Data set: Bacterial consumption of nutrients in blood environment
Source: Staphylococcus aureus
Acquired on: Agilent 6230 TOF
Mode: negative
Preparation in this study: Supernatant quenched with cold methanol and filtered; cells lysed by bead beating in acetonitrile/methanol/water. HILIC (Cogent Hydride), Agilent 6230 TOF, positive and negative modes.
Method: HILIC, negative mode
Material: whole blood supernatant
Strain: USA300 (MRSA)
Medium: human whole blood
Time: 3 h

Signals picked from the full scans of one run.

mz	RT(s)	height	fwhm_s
209.029	92	1.6e5	7
146.044	92	1.1e5	7
370.159	92	9.1e4	5
178.838	92	7.5e4	10
319.058	92	5.1e4	6
328.114	92	5.1e4	5
138.860	92	4.0e4	8
226.011	93	8.6e5	4
173.007	93	8.9e4	10
553.293	93	8.0e4	6
356.143	93	6.8e4	4
199.069	93	6.6e4	6
138.972	93	6.6e4	9
357.052	93	4.9e4	4
567.308	93	4.6e4	6
295.052	93	4.4e4	7
264.077	93	3.8e4	8
168.980	94	2.2e5	27
263.078	94	2.0e5	7
325.077	94	1.7e5	6
287.994	94	1.5e5	17
297.049	94	1.4e5	5
539.277	94	9.3e4	7
289.002	94	5.8e4	11
353.096	94	4.6e4	6
169.832	95	9.3e4	11
307.011	95	7.0e4	9
187.006	95	6.6e4	12
167.835	95	6.0e4	12
132.947	96	8.6e5	14
134.942	96	4.1e5	13
210.963	96	1.3e5	11
135.969	97	1.6e5	150
412.881	97	4.4e4	7
355.056	98	1.3e5	10
225.004	98	5.9e4	10
215.032	99	1.4e5	6
243.059	99	1.2e5	23
580.909	99	8.5e4	16
569.257	99	7.2e4	9
275.042	99	4.7e4	4
397.109	99	4.5e4	6
94.980	99	3.8e4	11
305.051	100	1.7e5	5
222.967	100	1.7e5	7
1055.892	100	8.5e4	133
192.956	100	4.8e4	6
341.041	101	1.2e5	10
473.048	101	1.1e5	6
402.995	101	7.7e4	8
583.268	101	5.2e4	10
144.922	102	5.5e5	7
145.922	102	7.2e4	7
115.919	102	5.7e4	6
1065.925	102	5.6e4	6
335.048	103	8.2e5	9
433.025	103	3.3e5	8
621.227	103	7.9e4	9
601.053	103	4.5e4	7
491.231	104	4.8e5	13
277.032	104	3.8e5	9
505.246	104	3.7e5	13
477.216	104	2.0e5	13
383.095	104	1.4e5	6
263.016	104	7.3e4	19
264.997	105	3.2e5	14
527.244	105	1.8e5	12
519.259	105	1.3e5	13
513.233	105	8.0e4	10
367.102	105	7.8e4	19
289.015	105	5.5e4	4
503.216	105	4.5e4	5
362.973	106	4.3e5	13
511.246	106	2.9e5	7
297.047	106	2.9e5	6
525.261	106	2.4e5	7
235.047	106	2.3e5	6
262.066	106	1.7e5	6
497.231	106	1.2e5	8
395.027	106	1.1e5	6
539.276	106	8.8e4	6
237.045	106	8.5e4	5
363.075	106	7.8e4	20
231.933	106	6.6e4	12
251.043	106	6.4e4	10
291.046	106	4.8e4	7
230.014	106	4.4e4	6
311.063	106	4.3e4	6
199.038	107	1.2e6	6
226.055	107	3.4e5	5
364.058	107	2.9e5	7
195.048	107	2.3e5	7
493.216	107	1.9e5	12
479.197	107	1.7e5	14
507.229	107	1.6e5	11
460.950	107	1.2e5	12
475.232	107	7.7e4	7
654.339	107	7.6e4	10
133.007	107	7.4e4	7
465.182	107	7.1e4	14
149.008	107	5.6e4	11
397.117	107	5.6e4	7
461.215	107	4.7e4	7
311.167	108	9.0e5	10
325.183	108	7.3e5	10
297.151	108	3.7e5	10
215.035	108	3.2e5	4
293.025	108	3.0e5	8
339.198	108	2.5e5	10
541.257	108	1.9e5	13
242.050	108	1.4e5	8
124.987	108	1.3e5	7
426.125	108	1.2e5	9
521.236	108	1.2e5	9
640.324	108	9.2e4	10
208.960	108	8.7e4	22
229.081	108	8.5e4	7
145.012	108	8.4e4	9
133.990	108	6.4e4	46
535.239	108	6.2e4	10
157.023	108	5.9e4	5
626.309	108	5.0e4	10
242.996	108	4.7e4	8
872.306	108	4.5e4	10
182.039	108	4.1e4	7
152.993	108	4.0e4	10
196.027	109	3.8e5	9
327.058	109	2.1e5	8
555.271	109	1.2e5	9
217.029	109	1.1e5	8
207.012	109	7.9e4	23
453.193	109	7.2e4	19
487.128	109	6.6e4	22
250.971	109	6.3e4	21
569.281	109	4.3e4	6
501.145	110	5.1e4	12
295.007	110	4.2e4	4
425.036	111	1.4e5	8
307.005	111	1.2e5	23
753.233	111	6.9e4	26
650.230	111	5.3e4	12
144.922	114	4.7e5	7
1065.925	114	6.0e4	6
115.919	114	4.7e4	8
649.152	115	7.9e4	11
769.109	115	5.5e4	10
735.336	115	4.8e4	12
721.322	115	4.1e4	11
551.174	116	4.2e5	14
411.020	117	3.5e5	10
610.798	117	1.6e5	9
112.936	117	5.2e4	45
513.221	117	4.1e4	12
292.922	118	4.7e6	11
194.945	118	2.6e6	12
409.145	118	1.8e6	16
423.160	118	1.5e6	17
96.969	118	7.8e5	47
395.129	118	7.0e5	18
437.175	118	5.5e5	17
390.898	118	3.7e5	11
313.043	118	3.2e5	13
512.822	118	2.5e5	9
196.894	118	2.1e5	18
412.881	118	1.6e5	26
78.958	118	1.4e5	29
254.913	118	1.3e5	8
306.937	118	1.2e5	18
215.054	118	9.7e4	6
132.866	118	7.3e4	11
318.884	118	5.8e4	7
304.990	118	5.3e4	22
432.856	118	5.2e4	8
336.884	118	4.5e4	6
288.999	118	4.1e4	14
352.890	119	1.1e5	8
334.882	119	1.1e5	7
176.936	119	8.8e4	11
592.236	119	7.1e4	8
272.923	119	6.1e4	9
145.012	119	5.4e4	7
256.912	119	5.1e4	8
199.036	120	5.1e5	6
159.967	120	2.7e5	33
226.055	120	2.4e5	6
261.036	120	5.0e4	8
340.054	120	4.4e4	9
493.174	121	1.0e5	7
510.857	121	1.0e5	24
475.233	121	6.0e4	7
438.031	121	5.8e4	9
591.147	121	5.1e4	7
133.006	121	4.8e4	6
489.245	121	4.3e4	8
231.935	123	7.1e4	7
294.004	124	5.9e5	25
295.004	125	4.7e4	20
452.049	128	1.1e5	6
354.070	128	1.0e5	11
511.940	128	4.2e4	27
115.919	130	6.2e4	91
144.922	131	6.0e5	100
630.816	131	4.4e4	24
145.922	132	7.9e4	96
1065.924	133	9.2e4	121
132.869	134	6.3e4	9
493.176	134	5.1e4	7
537.896	135	3.9e4	7
417.937	136	1.4e5	16
319.960	137	4.6e4	16
667.965	139	4.8e4	10
221.983	140	3.8e5	13
124.006	141	5.8e5	11
249.018	141	2.6e5	7
444.974	141	1.5e5	12
472.012	141	1.3e5	8
466.122	141	1.0e5	10
346.997	141	8.3e4	8
597.027	141	4.4e4	6
354.069	145	9.6e4	11
537.062	145	6.9e4	18
582.284	145	4.7e4	12
381.107	145	4.4e4	10
568.268	146	6.0e4	14
452.047	147	6.3e4	10
493.243	148	5.6e4	9
425.156	148	4.7e4	16
507.256	148	3.9e4	8
124.985	151	1.3e5	14
231.931	151	7.0e4	87
412.881	151	6.6e4	8
487.128	151	4.3e4	13
136.943	152	3.8e4	12
444.975	157	8.6e4	13
221.983	158	3.3e5	15
472.012	159	1.4e5	9
346.998	159	6.5e4	11
597.027	159	4.8e4	9
124.006	160	7.2e5	12
249.019	160	3.8e5	9
499.051	160	4.1e4	7
251.019	160	4.1e4	7
271.003	161	4.1e4	12
436.182	161	4.0e4	12
466.122	162	1.9e5	11
377.084	165	1.0e5	15
653.288	165	7.6e4	13
667.301	165	6.4e4	23
439.086	166	7.9e4	14
124.984	171	1.1e5	57
523.253	175	6.4e4	13
391.100	178	9.8e4	13
81.978	178	6.6e4	104
453.101	178	4.4e4	13
210.954	181	8.9e4	15
982.989	184	2.8e5	118
175.980	184	1.1e5	76
225.059	184	4.0e4	13
215.031	185	3.1e5	13
242.051	185	8.1e4	14
476.276	185	5.9e4	11
197.806	191	1.1e5	50
61.988	192	4.7e6	97
195.809	192	9.1e4	50
199.803	195	5.1e4	51
234.988	195	4.8e4	179
983.992	197	6.0e4	118
153.867	198	1.5e5	78
155.864	198	9.4e4	72
523.251	198	6.4e4	15
523.321	201	4.0e4	76
391.100	205	1.1e5	14
134.893	206	6.6e5	90
418.118	206	4.9e4	15
210.957	208	1.5e5	5
136.890	212	2.4e5	83
495.302	212	1.8e5	85
522.321	212	9.6e4	73
136.942	212	7.6e4	83
735.453	213	5.0e4	58
135.893	215	7.8e4	82
182.030	216	7.4e4	85
539.137	221	7.3e4	14
161.966	227	9.1e4	101
237.953	232	7.4e4	67
214.926	236	8.6e4	22
192.939	236	4.2e4	102
221.952	237	4.1e4	81
239.944	239	6.7e4	51
319.917	239	5.2e4	38
208.937	239	4.4e4	71
292.913	241	1.2e5	32
274.933	242	7.5e4	13
317.921	242	3.9e4	36
294.898	243	6.4e4	41
196.930	245	5.0e4	76
816.530	247	4.2e4	30
487.304	249	8.3e4	11
194.934	253	8.0e4	52
214.955	256	5.1e4	55
194.968	257	4.8e4	46
292.923	259	1.0e5	4
228.983	261	6.2e4	314
89.024	262	4.5e4	87
826.558	263	8.8e4	33
114.991	264	6.3e4	138
100.967	266	9.7e4	69
126.986	266	6.7e4	68
487.304	269	7.9e4	10
828.572	269	4.1e4	37
212.963	272	7.4e5	75
144.976	273	5.5e5	70
142.978	273	4.3e5	139
98.971	273	1.5e5	69
119.035	273	1.0e5	99
93.007	273	8.3e4	97
802.558	277	1.3e5	36
140.986	277	4.4e4	115
792.529	277	4.1e4	39
870.546	279	3.9e4	35
210.968	280	1.1e6	70
92.007	280	2.2e5	103
272.950	280	2.2e5	36
234.031	288	4.6e4	104
180.971	289	5.0e4	49
197.962	290	1.7e5	25
573.318	290	1.6e5	30
119.946	290	4.2e4	86
146.968	292	3.0e5	75
270.954	292	5.5e4	30
208.953	292	5.0e4	7
286.951	293	5.3e4	27
352.922	295	6.8e4	39
290.941	296	2.8e5	43
288.945	296	1.3e5	34
368.919	296	4.1e4	16
370.914	297	7.4e4	16
701.190	299	6.2e4	10
711.219	299	5.2e4	10
292.935	300	1.6e5	49
217.008	300	9.1e4	12
136.882	300	7.5e4	14
237.951	300	6.2e4	21
287.049	303	1.6e5	10
195.025	303	1.1e5	10
246.021	305	9.7e4	9
265.067	305	5.6e4	7
132.029	306	2.8e6	9
88.040	306	8.1e4	11
425.178	306	7.3e4	9
231.949	306	3.8e4	6
301.065	307	1.4e5	9
328.116	309	6.4e4	20
355.135	310	1.0e5	16
214.032	310	5.8e4	11
406.134	310	5.5e4	18
439.192	311	1.5e5	7
292.138	311	6.5e4	12
293.100	312	4.5e5	6
128.034	312	5.1e4	8
146.044	313	6.0e6	8
209.040	313	6.3e5	9
315.080	313	4.2e5	7
337.062	313	1.4e5	8
245.970	313	1.2e5	9
191.018	313	1.2e5	16
102.055	313	1.2e5	8
506.098	313	9.9e4	7
458.220	313	8.1e4	7
472.236	313	7.2e4	7
528.079	313	6.0e4	8
318.110	313	4.7e4	9
484.117	313	4.6e4	7
260.038	314	5.2e5	9
279.096	314	6.3e4	6
245.113	315	4.8e5	5
275.087	315	1.3e5	5
308.107	315	9.3e4	4
132.867	316	2.5e5	8
259.128	316	2.1e5	6
247.093	316	1.9e5	5
359.106	316	1.3e5	5
217.082	316	1.1e5	4
203.066	316	5.5e4	4
523.230	316	3.9e4	5
134.864	317	2.5e5	8
136.861	317	8.7e4	8
208.972	317	7.0e4	5
146.968	317	5.8e4	5
118.050	318	1.3e6	4
104.035	318	3.7e5	5
216.032	318	1.8e5	4
203.028	318	1.3e5	3
197.962	318	8.6e4	6
286.027	318	8.4e4	4
425.237	318	8.0e4	10
189.012	318	7.5e4	4
409.244	318	5.5e4	6
649.512	318	5.4e4	10
72.009	318	5.4e4	5
